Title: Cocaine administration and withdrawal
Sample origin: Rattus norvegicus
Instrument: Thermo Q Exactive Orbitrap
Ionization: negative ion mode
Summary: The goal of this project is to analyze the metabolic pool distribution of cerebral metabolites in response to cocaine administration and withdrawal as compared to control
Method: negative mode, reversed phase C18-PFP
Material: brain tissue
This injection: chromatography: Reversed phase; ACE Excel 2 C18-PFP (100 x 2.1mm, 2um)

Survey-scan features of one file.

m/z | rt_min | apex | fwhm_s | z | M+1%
380.1 | 0.54 | 8.6e3 | 2 | - | -
404.2 | 0.55 | 6.0e3 | 3 | - | -
205.0 | 0.56 | 2.9e4 | 2 | 1 | 12
304.1 | 0.56 | 1.6e4 | 2 | 1 | 28
191.0 | 0.56 | 1.2e4 | 2 | 1 | 20
233.1 | 0.56 | 1.2e4 | 2 | 1 | 15
276.1 | 0.56 | 9.1e3 | 2 | 1 | 25
237.1 | 0.56 | 8.8e3 | 2 | - | -
579.0 | 0.56 | 1.9e4 | 3 | 1 | 22
169.1 | 0.56 | 1.1e4 | 2 | 1 | 14
185.0 | 0.56 | 9.8e3 | 3 | - | -
303.2 | 0.57 | 1.5e4 | 5 | - | -
267.1 | 0.57 | 5.8e3 | 3 | - | -
236.1 | 0.58 | 9.1e3 | 2 | - | -
261.1 | 0.58 | 1.2e4 | 4 | - | -
209.1 | 0.58 | 6.3e3 | 2 | - | -
115.0 | 0.59 | 3.8e4 | 2 | - | -
519.0 | 0.59 | 3.6e4 | 3 | - | -
390.1 | 0.59 | 3.4e4 | 2 | - | -
87.0 | 0.59 | 3.3e4 | 2 | - | -
488.1 | 0.59 | 2.6e4 | 2 | - | -
231.0 | 0.59 | 2.0e4 | 2 | - | -
326.9 | 0.59 | 1.8e4 | 2 | - | -
153.0 | 0.59 | 1.7e4 | 3 | - | -
552.5 | 0.60 | 3.2e4 | 1 | - | -
85.1 | 0.60 | 2.6e4 | 3 | - | -
319.1 | 0.60 | 2.6e4 | 3 | - | -
484.7 | 0.60 | 2.4e4 | 2 | - | -
560.0 | 0.60 | 2.2e4 | 2 | 1 | 26
294.9 | 0.60 | 2.2e4 | 2 | 1 | 23
424.6 | 0.60 | 2.1e4 | 2 | - | -
538.5 | 0.60 | 1.9e4 | 3 | 1 | 18
416.9 | 0.60 | 1.8e4 | 2 | - | -
650.6 | 0.60 | 1.4e4 | 2 | - | -
514.8 | 0.60 | 1.2e4 | 4 | - | -
660.5 | 0.60 | 1.2e4 | 3 | 1 | 13
570.8 | 0.60 | 9.6e3 | 2 | - | -
139.0 | 0.60 | 8.6e3 | 2 | - | -
690.8 | 0.60 | 7.7e3 | 3 | - | -
498.7 | 0.60 | 6.2e3 | 2 | - | -
199.1 | 0.60 | 2.9e4 | 2 | - | -
143.0 | 0.60 | 2.0e4 | 3 | - | -
569.8 | 0.60 | 1.6e4 | 3 | - | -
534.8 | 0.60 | 7.7e3 | 2 | - | -
533.7 | 0.60 | 6.0e3 | 2 | - | -
573.8 | 0.61 | 3.8e4 | 2 | 1 | 48
433.9 | 0.61 | 3.5e4 | 2 | - | -
770.7 | 0.61 | 2.9e4 | 1 | - | -
671.8 | 0.61 | 2.7e4 | 2 | - | -
629.5 | 0.61 | 2.6e4 | 2 | - | -
714.5 | 0.61 | 2.3e4 | 2 | - | -
605.7 | 0.61 | 2.1e4 | 1 | - | -
260.1 | 0.61 | 2.1e4 | 4 | - | -
592.9 | 0.61 | 2.0e4 | 3 | - | -
507.8 | 0.61 | 1.7e4 | 2 | - | -
593.9 | 0.61 | 1.6e4 | 3 | 1 | 56
409.9 | 0.61 | 1.1e4 | 2 | - | -
312.1 | 0.61 | 9.4e3 | 3 | - | -
855.9 | 0.61 | 7.7e3 | 3 | - | -
887.5 | 0.61 | 6.3e3 | 2 | - | -
155.1 | 0.61 | 5.9e3 | 3 | - | -
832.9 | 0.61 | 5.8e3 | 2 | - | -
421.1 | 0.62 | 3.6e4 | 2 | - | -
561.8 | 0.62 | 3.5e4 | 2 | - | -
406.0 | 0.62 | 3.0e4 | 2 | - | -
378.0 | 0.62 | 3.0e4 | 4 | - | -
290.0 | 0.62 | 2.5e4 | 6 | - | -
446.7 | 0.62 | 2.1e4 | 3 | - | -
254.1 | 0.62 | 2.1e4 | 2 | - | -
230.1 | 0.62 | 2.0e4 | 2 | - | -
616.8 | 0.62 | 2.0e4 | 2 | - | -
378.8 | 0.62 | 2.0e4 | 1 | - | -
613.9 | 0.62 | 1.9e4 | 3 | - | -
538.7 | 0.62 | 1.7e4 | 3 | 1 | 20
420.1 | 0.62 | 1.5e4 | 2 | - | -
951.1 | 0.62 | 1.2e4 | 3 | - | -
265.1 | 0.62 | 1.0e4 | 2 | - | -
114.0 | 0.62 | 5.9e3 | 3 | - | -
589.9 | 0.62 | 5.9e3 | 3 | - | -
974.8 | 0.62 | 5.7e3 | 2 | - | -
157.0 | 0.62 | 4.1e4 | 2 | - | -
515.8 | 0.62 | 4.1e4 | 2 | - | -
666.9 | 0.62 | 3.9e4 | 2 | 1 | 27
160.1 | 0.62 | 3.5e4 | 2 | - | -
567.5 | 0.62 | 2.7e4 | 3 | - | -
257.1 | 0.62 | 2.3e4 | 3 | - | -
757.0 | 0.62 | 1.6e4 | 2 | - | -
758.1 | 0.62 | 1.4e4 | 2 | - | -
225.2 | 0.62 | 1.3e4 | 3 | - | -
701.9 | 0.62 | 1.1e4 | 3 | - | -
162.1 | 0.62 | 1.1e4 | 2 | - | -
898.9 | 0.62 | 9.4e3 | 2 | - | -
797.6 | 0.62 | 9.0e3 | 2 | - | -
920.0 | 0.62 | 8.7e3 | 2 | - | -
548.0 | 0.62 | 8.3e3 | 2 | - | -
877.2 | 0.62 | 6.8e3 | 1 | - | -
845.8 | 0.62 | 5.7e3 | 2 | - | -
365.1 | 0.63 | 3.2e4 | 2 | - | -
849.9 | 0.63 | 2.1e4 | 4 | - | -
159.1 | 0.63 | 2.0e4 | 3 | - | -
154.1 | 0.63 | 1.8e4 | 2 | - | -
207.1 | 0.63 | 1.5e4 | 2 | - | -
309.2 | 0.63 | 4.1e4 | 2 | - | -
204.1 | 0.63 | 3.9e4 | 2 | - | -
414.2 | 0.63 | 1.1e4 | 1 | - | -
232.1 | 0.63 | 8.3e3 | 3 | - | -
217.1 | 0.64 | 2.6e4 | 3 | - | -
480.0 | 0.64 | 1.9e4 | 2 | - | -
477.9 | 0.64 | 1.6e4 | 1 | - | -
253.1 | 0.64 | 1.6e4 | 7 | - | -
271.0 | 0.65 | 3.4e4 | 3 | - | -
653.9 | 0.65 | 3.0e4 | 5 | - | -
666.1 | 0.65 | 2.8e4 | 1 | - | -
646.0 | 0.65 | 2.7e4 | 5 | - | -
861.8 | 0.65 | 2.7e4 | 2 | - | -
228.2 | 0.65 | 2.4e4 | 2 | - | -
339.0 | 0.65 | 2.2e4 | 7 | - | -
779.8 | 0.65 | 2.2e4 | 3 | - | -
230.0 | 0.65 | 2.0e4 | 4 | - | -
456.0 | 0.65 | 2.0e4 | 4 | - | -
198.1 | 0.65 | 2.0e4 | 2 | - | -
462.0 | 0.65 | 1.8e4 | 4 | - | -
568.0 | 0.65 | 1.7e4 | 1 | - | -
774.9 | 0.65 | 1.5e4 | 4 | - | -
319.9 | 0.65 | 3.5e4 | 4 | - | -
329.9 | 0.65 | 3.4e4 | 2 | - | -
941.7 | 0.65 | 3.2e4 | 3 | - | -
681.9 | 0.65 | 3.2e4 | 3 | - | -
715.7 | 0.65 | 3.1e4 | 2 | 1 | 50
723.0 | 0.65 | 3.1e4 | 3 | 1 | 55
201.0 | 0.65 | 3.0e4 | 4 | - | -
388.9 | 0.65 | 2.8e4 | 3 | - | -
551.4 | 0.65 | 2.8e4 | 2 | - | -
813.9 | 0.65 | 2.8e4 | 2 | - | -
782.1 | 0.65 | 2.8e4 | 2 | - | -
535.6 | 0.65 | 2.8e4 | 3 | - | -
407.8 | 0.65 | 2.7e4 | 3 | - | -
456.9 | 0.65 | 2.7e4 | 4 | - | -
383.1 | 0.65 | 2.6e4 | 3 | - | -
504.1 | 0.65 | 2.6e4 | 4 | - | -
454.0 | 0.65 | 2.6e4 | 7 | - | -
956.9 | 0.65 | 2.6e4 | 2 | - | -
699.1 | 0.65 | 2.5e4 | 4 | - | -
355.1 | 0.65 | 2.5e4 | 5 | - | -
451.8 | 0.65 | 2.5e4 | 5 | 1 | 44
868.7 | 0.65 | 2.5e4 | 3 | 1 | 87
636.8 | 0.65 | 2.5e4 | 4 | - | -
287.9 | 0.65 | 2.4e4 | 3 | - | -
457.9 | 0.65 | 2.4e4 | 4 | - | -
710.8 | 0.65 | 2.4e4 | 2 | 1 | 61
839.7 | 0.65 | 2.3e4 | 2 | - | -
911.8 | 0.65 | 2.3e4 | 4 | - | -
563.9 | 0.65 | 2.3e4 | 3 | - | -
635.9 | 0.65 | 2.2e4 | 2 | - | -
790.7 | 0.65 | 2.2e4 | 2 | - | -
704.9 | 0.65 | 2.2e4 | 2 | - | -
735.9 | 0.65 | 2.2e4 | 5 | 1 | 61
526.8 | 0.65 | 2.2e4 | 4 | - | -
625.0 | 0.65 | 2.1e4 | 2 | - | -
433.0 | 0.65 | 2.1e4 | 4 | - | -
389.9 | 0.65 | 2.1e4 | 3 | - | -
838.5 | 0.65 | 2.1e4 | 2 | - | -
358.0 | 0.65 | 2.1e4 | 2 | - | -
883.1 | 0.65 | 2.0e4 | 2 | - | -
513.8 | 0.65 | 2.0e4 | 2 | - | -
552.7 | 0.65 | 2.0e4 | 3 | - | -
523.0 | 0.65 | 2.0e4 | 4 | - | -
922.6 | 0.65 | 2.0e4 | 4 | - | -
199.0 | 0.65 | 1.9e4 | 4 | - | -
803.1 | 0.65 | 1.9e4 | 3 | - | -
460.0 | 0.65 | 1.9e4 | 5 | - | -
482.8 | 0.65 | 1.9e4 | 2 | - | -
829.1 | 0.65 | 1.9e4 | 4 | - | -
876.8 | 0.65 | 1.8e4 | 3 | - | -
964.9 | 0.65 | 1.8e4 | 4 | 1 | 86
827.9 | 0.65 | 1.8e4 | 3 | - | -
676.9 | 0.65 | 1.7e4 | 3 | - | -
725.0 | 0.65 | 1.7e4 | 5 | - | -
582.0 | 0.65 | 1.6e4 | 6 | - | -
621.8 | 0.65 | 1.6e4 | 4 | - | -
648.7 | 0.65 | 1.6e4 | 5 | - | -
494.1 | 0.65 | 1.5e4 | 4 | - | -
776.0 | 0.65 | 1.5e4 | 4 | - | -
728.0 | 0.65 | 1.5e4 | 5 | - | -
964.0 | 0.65 | 1.5e4 | 4 | - | -
583.8 | 0.65 | 1.5e4 | 4 | - | -
843.3 | 0.65 | 1.5e4 | 3 | - | -
898.4 | 0.65 | 1.4e4 | 3 | - | -
541.7 | 0.66 | 3.9e4 | 2 | - | -
504.9 | 0.66 | 3.8e4 | 4 | - | -
734.1 | 0.66 | 3.7e4 | 2 | - | -
451.1 | 0.66 | 3.6e4 | 2 | - | -
224.0 | 0.66 | 3.5e4 | 4 | - | -
857.7 | 0.66 | 3.3e4 | 2 | - | -
288.9 | 0.66 | 3.3e4 | 2 | - | -
907.9 | 0.66 | 3.2e4 | 3 | - | -
671.8 | 0.66 | 3.2e4 | 3 | - | -
172.0 | 0.66 | 3.1e4 | 2 | - | -
571.1 | 0.66 | 3.0e4 | 3 | - | -
189.0 | 0.66 | 3.0e4 | 2 | - | -
811.7 | 0.66 | 3.0e4 | 3 | 1 | 62
429.0 | 0.66 | 2.9e4 | 3 | - | -
610.7 | 0.66 | 2.9e4 | 2 | - | -
448.9 | 0.66 | 2.9e4 | 2 | - | -
652.8 | 0.66 | 2.8e4 | 4 | - | -
872.7 | 0.66 | 2.8e4 | 2 | - | -
525.9 | 0.66 | 2.8e4 | 2 | - | -
488.9 | 0.66 | 2.8e4 | 3 | - | -
877.7 | 0.66 | 2.8e4 | 2 | - | -
324.0 | 0.66 | 2.7e4 | 4 | - | -
773.5 | 0.66 | 2.7e4 | 2 | - | -
821.3 | 0.66 | 2.7e4 | 2 | - | -
784.0 | 0.66 | 2.7e4 | 3 | - | -
517.1 | 0.66 | 2.7e4 | 4 | - | -
795.8 | 0.66 | 2.7e4 | 3 | 1 | 80
962.2 | 0.66 | 2.6e4 | 2 | - | -
266.2 | 0.66 | 2.6e4 | 4 | - | -
765.8 | 0.66 | 2.6e4 | 4 | - | -
497.9 | 0.66 | 2.5e4 | 4 | - | -
488.2 | 0.66 | 2.5e4 | 2 | - | -
698.0 | 0.66 | 2.5e4 | 3 | - | -
598.0 | 0.66 | 2.5e4 | 2 | - | -
958.6 | 0.66 | 2.4e4 | 2 | - | -
472.2 | 0.66 | 2.4e4 | 4 | - | -
434.9 | 0.66 | 2.4e4 | 4 | - | -
740.7 | 0.66 | 2.4e4 | 2 | - | -
273.0 | 0.66 | 2.4e4 | 3 | - | -
505.9 | 0.66 | 2.4e4 | 5 | - | -
500.9 | 0.66 | 2.3e4 | 5 | - | -
804.0 | 0.66 | 2.3e4 | 2 | - | -
545.8 | 0.66 | 2.3e4 | 4 | - | -
778.9 | 0.66 | 2.3e4 | 2 | - | -
592.5 | 0.66 | 2.2e4 | 3 | - | -
703.9 | 0.66 | 2.2e4 | 3 | - | -
772.6 | 0.66 | 2.2e4 | 4 | - | -
523.9 | 0.66 | 2.2e4 | 3 | - | -
807.7 | 0.66 | 2.2e4 | 2 | - | -
751.9 | 0.66 | 2.2e4 | 3 | - | -
313.0 | 0.66 | 2.2e4 | 3 | - | -
826.0 | 0.66 | 2.2e4 | 4 | - | -
741.9 | 0.66 | 2.2e4 | 3 | - | -
755.8 | 0.66 | 2.2e4 | 2 | - | -
415.0 | 0.66 | 2.1e4 | 4 | - | -
705.7 | 0.66 | 2.1e4 | 2 | - | -
573.3 | 0.66 | 2.1e4 | 3 | - | -
915.0 | 0.66 | 2.1e4 | 2 | - | -
464.8 | 0.66 | 2.1e4 | 2 | - | -
486.1 | 0.66 | 2.1e4 | 4 | - | -
751.2 | 0.66 | 2.1e4 | 4 | - | -
899.5 | 0.66 | 2.1e4 | 4 | - | -
691.9 | 0.66 | 2.1e4 | 3 | - | -
939.7 | 0.66 | 2.0e4 | 4 | - | -
924.4 | 0.66 | 2.0e4 | 2 | - | -
729.0 | 0.66 | 2.0e4 | 4 | - | -
492.7 | 0.66 | 1.9e4 | 3 | - | -
212.1 | 0.66 | 1.9e4 | 4 | - | -
529.7 | 0.66 | 1.9e4 | 4 | - | -
799.0 | 0.66 | 1.9e4 | 2 | - | -
498.9 | 0.66 | 1.9e4 | 2 | - | -
761.6 | 0.66 | 1.8e4 | 3 | - | -
737.8 | 0.66 | 1.8e4 | 3 | - | -
934.9 | 0.66 | 1.7e4 | 3 | - | -
910.7 | 0.66 | 1.7e4 | 5 | - | -
524.9 | 0.66 | 1.7e4 | 4 | - | -
663.2 | 0.66 | 1.6e4 | 2 | - | -
450.0 | 0.66 | 1.5e4 | 4 | - | -
891.5 | 0.66 | 1.5e4 | 4 | - | -
787.7 | 0.66 | 1.5e4 | 4 | - | -
620.9 | 0.66 | 1.4e4 | 4 | - | -
638.8 | 0.66 | 1.3e4 | 3 | - | -
601.1 | 0.66 | 1.3e4 | 5 | - | -
183.1 | 0.67 | 3.8e4 | 4 | - | -
404.8 | 0.67 | 3.8e4 | 2 | - | -
400.0 | 0.67 | 3.7e4 | 4 | - | -
251.0 | 0.67 | 3.7e4 | 4 | - | -
834.1 | 0.67 | 3.7e4 | 2 | 1 | 77
889.0 | 0.67 | 3.6e4 | 2 | - | -
587.0 | 0.67 | 3.5e4 | 3 | 1 | 59
321.0 | 0.67 | 3.5e4 | 3 | - | -
382.3 | 0.67 | 3.4e4 | 3 | - | -
285.1 | 0.67 | 3.4e4 | 4 | - | -
788.4 | 0.67 | 3.1e4 | 3 | - | -
282.1 | 0.67 | 3.0e4 | 4 | - | -
438.9 | 0.67 | 3.0e4 | 4 | - | -
445.2 | 0.67 | 3.0e4 | 4 | - | -
277.1 | 0.67 | 2.9e4 | 4 | - | -
466.1 | 0.67 | 2.8e4 | 4 | 1 | 48
902.0 | 0.67 | 2.8e4 | 2 | 1 | 81
562.2 | 0.67 | 2.7e4 | 4 | - | -
202.1 | 0.67 | 2.7e4 | 2 | - | -
865.9 | 0.67 | 2.7e4 | 2 | - | -
474.9 | 0.67 | 2.7e4 | 3 | - | -
489.9 | 0.67 | 2.5e4 | 3 | - | -
971.8 | 0.67 | 2.5e4 | 4 | - | -
954.7 | 0.67 | 2.5e4 | 2 | - | -
814.8 | 0.67 | 2.5e4 | 3 | - | -
811.1 | 0.67 | 2.4e4 | 3 | - | -
533.9 | 0.67 | 2.4e4 | 2 | - | -
733.3 | 0.67 | 2.4e4 | 2 | - | -
920.7 | 0.67 | 2.3e4 | 4 | - | -
995.9 | 0.67 | 2.3e4 | 2 | 1 | 90
566.2 | 0.67 | 2.3e4 | 4 | - | -
725.9 | 0.67 | 2.2e4 | 3 | - | -
479.0 | 0.67 | 2.2e4 | 4 | - | -
608.1 | 0.67 | 2.2e4 | 4 | - | -
384.1 | 0.67 | 2.1e4 | 3 | - | -
813.6 | 0.67 | 2.1e4 | 5 | - | -
506.9 | 0.67 | 2.1e4 | 4 | - | -
597.0 | 0.67 | 2.1e4 | 4 | - | -
549.0 | 0.67 | 2.1e4 | 4 | - | -
793.9 | 0.67 | 2.1e4 | 4 | - | -
580.8 | 0.67 | 2.0e4 | 2 | - | -
659.9 | 0.67 | 2.0e4 | 5 | - | -
511.1 | 0.67 | 2.0e4 | 4 | - | -
539.8 | 0.67 | 1.9e4 | 3 | - | -
487.1 | 0.67 | 1.9e4 | 3 | - | -
480.9 | 0.67 | 1.9e4 | 3 | - | -
623.9 | 0.67 | 1.9e4 | 2 | - | -
880.6 | 0.67 | 1.8e4 | 4 | - | -
707.0 | 0.67 | 1.8e4 | 3 | - | -
620.1 | 0.67 | 1.8e4 | 4 | - | -
906.7 | 0.67 | 1.8e4 | 4 | - | -
864.0 | 0.67 | 1.7e4 | 3 | - | -
729.7 | 0.67 | 1.7e4 | 3 | - | -
763.6 | 0.67 | 1.7e4 | 5 | - | -
669.8 | 0.67 | 1.7e4 | 2 | - | -
989.6 | 0.67 | 1.7e4 | 4 | - | -
800.1 | 0.67 | 1.7e4 | 3 | - | -
517.8 | 0.67 | 1.7e4 | 3 | - | -
985.5 | 0.67 | 1.7e4 | 2 | - | -
664.9 | 0.67 | 1.7e4 | 4 | - | -
417.9 | 0.67 | 1.6e4 | 4 | - | -
594.8 | 0.67 | 1.6e4 | 4 | - | -
490.8 | 0.67 | 1.6e4 | 3 | - | -
738.9 | 0.67 | 1.6e4 | 3 | - | -
419.0 | 0.67 | 1.6e4 | 4 | - | -
482.0 | 0.67 | 1.5e4 | 4 | - | -
471.3 | 0.67 | 1.5e4 | 3 | - | -
577.2 | 0.67 | 1.5e4 | 4 | - | -
823.3 | 0.67 | 1.4e4 | 3 | - | -
423.8 | 0.67 | 1.4e4 | 3 | - | -
678.9 | 0.67 | 1.4e4 | 4 | - | -
975.1 | 0.67 | 1.3e4 | 2 | - | -
871.8 | 0.67 | 1.3e4 | 3 | - | -
603.0 | 0.67 | 1.2e4 | 5 | - | -
615.9 | 0.67 | 1.2e4 | 2 | - | -
684.5 | 0.67 | 1.2e4 | 5 | - | -
409.9 | 0.67 | 3.9e4 | 2 | - | -
364.2 | 0.67 | 3.7e4 | 2 | - | -
416.0 | 0.67 | 3.3e4 | 3 | - | -
442.0 | 0.67 | 3.3e4 | 3 | - | -
650.0 | 0.67 | 3.2e4 | 3 | 1 | 55
495.1 | 0.67 | 3.1e4 | 3 | - | -
408.9 | 0.67 | 3.0e4 | 3 | - | -
461.0 | 0.67 | 2.6e4 | 3 | - | -
625.9 | 0.67 | 2.5e4 | 3 | - | -
673.7 | 0.67 | 2.5e4 | 2 | - | -
471.0 | 0.67 | 2.5e4 | 3 | - | -
423.0 | 0.67 | 2.5e4 | 2 | - | -
616.7 | 0.67 | 2.4e4 | 2 | - | -
657.0 | 0.67 | 2.4e4 | 5 | - | -
630.9 | 0.67 | 2.3e4 | 4 | - | -
619.1 | 0.67 | 2.2e4 | 3 | - | -
274.1 | 0.67 | 2.1e4 | 4 | - | -
718.9 | 0.67 | 2.1e4 | 2 | - | -
661.0 | 0.67 | 2.1e4 | 3 | - | -
780.8 | 0.67 | 2.1e4 | 4 | - | -
982.7 | 0.67 | 2.1e4 | 3 | 1 | 75
565.0 | 0.67 | 2.0e4 | 3 | - | -
731.7 | 0.67 | 2.0e4 | 4 | - | -
750.0 | 0.67 | 1.9e4 | 4 | - | -
614.2 | 0.67 | 1.9e4 | 2 | - | -
362.1 | 0.67 | 1.8e4 | 4 | - | -
925.0 | 0.67 | 1.8e4 | 4 | - | -
894.8 | 0.67 | 1.8e4 | 5 | - | -
831.8 | 0.67 | 1.8e4 | 4 | - | -
652.0 | 0.67 | 1.8e4 | 3 | - | -
932.7 | 0.67 | 1.8e4 | 3 | - | -
859.6 | 0.67 | 1.7e4 | 3 | - | -
800.5 | 0.67 | 1.7e4 | 3 | - | -
467.9 | 0.67 | 1.7e4 | 3 | - | -
853.0 | 0.67 | 1.7e4 | 4 | - | -
511.9 | 0.67 | 1.7e4 | 4 | - | -
802.4 | 0.67 | 1.7e4 | 2 | - | -
600.7 | 0.67 | 1.6e4 | 3 | - | -
116.1 | 0.67 | 1.6e4 | 3 | - | -
879.9 | 0.67 | 1.4e4 | 5 | - | -
462.9 | 0.67 | 1.3e4 | 5 | - | -
677.8 | 0.67 | 1.3e4 | 6 | - | -
309.9 | 0.68 | 2.9e4 | 3 | - | -
302.1 | 0.68 | 2.7e4 | 7 | - | -
328.1 | 0.68 | 2.7e4 | 2 | - | -
371.1 | 0.68 | 2.6e4 | 4 | - | -
203.0 | 0.68 | 2.6e4 | 3 | - | -
219.0 | 0.68 | 2.5e4 | 3 | - | -
393.1 | 0.68 | 2.3e4 | 5 | - | -
848.8 | 0.68 | 2.3e4 | 4 | - | -
303.0 | 0.68 | 2.2e4 | 2 | - | -
782.9 | 0.68 | 2.1e4 | 3 | - | -
440.0 | 0.68 | 2.0e4 | 4 | - | -
